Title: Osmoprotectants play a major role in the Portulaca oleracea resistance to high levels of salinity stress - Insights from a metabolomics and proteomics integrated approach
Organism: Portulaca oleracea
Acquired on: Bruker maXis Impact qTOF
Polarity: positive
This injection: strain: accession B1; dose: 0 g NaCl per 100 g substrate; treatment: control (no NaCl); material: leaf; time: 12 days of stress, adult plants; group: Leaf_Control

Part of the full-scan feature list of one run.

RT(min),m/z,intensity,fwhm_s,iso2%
17.08,289.9,2.4e3,2,-
17.08,222.1,2.4e3,3,-
17.08,331.9,2.0e3,3,-
17.08,273.9,1.9e3,2,-
17.08,107.5,2.8e3,2,-
17.08,112.5,2.7e3,2,-
17.08,126.0,2.4e3,2,-
17.08,299.9,2.1e3,5,-
17.08,103.0,2.0e3,3,-
17.08,79.5,1.9e3,2,-
17.08,266.9,1.5e3,3,-
17.09,105.5,2.6e3,4,-
17.09,121.0,2.4e3,3,-
17.09,116.5,2.4e3,2,-
17.09,78.5,2.4e3,7,-
17.09,150.0,2.1e3,2,-
17.09,115.5,1.9e3,2,-
17.09,138.0,1.8e3,4,-
17.09,176.0,1.6e3,3,-
17.10,174.0,1.8e3,3,-
17.10,278.9,1.7e3,5,-
17.10,238.4,1.5e3,2,-
17.10,248.9,1.4e3,4,-
17.10,147.0,2.3e3,5,-
17.10,159.9,1.9e3,6,-
17.11,200.0,2.3e3,11,-
17.11,197.0,2.0e3,6,-
17.11,253.0,1.9e3,3,-
17.11,151.9,2.1e3,6,-
17.12,271.9,1.7e3,5,-
17.12,259.9,1.5e3,2,-
17.12,202.0,2.8e3,11,-
17.12,158.0,2.2e3,27,-
17.13,318.9,2.3e3,7,-
17.13,276.9,1.7e3,6,-
17.15,175.0,1.3e3,3,-
17.16,131.0,2.8e3,4,-
17.16,179.0,2.1e3,11,-
17.16,134.0,2.1e3,5,-
17.17,123.0,2.2e3,11,-
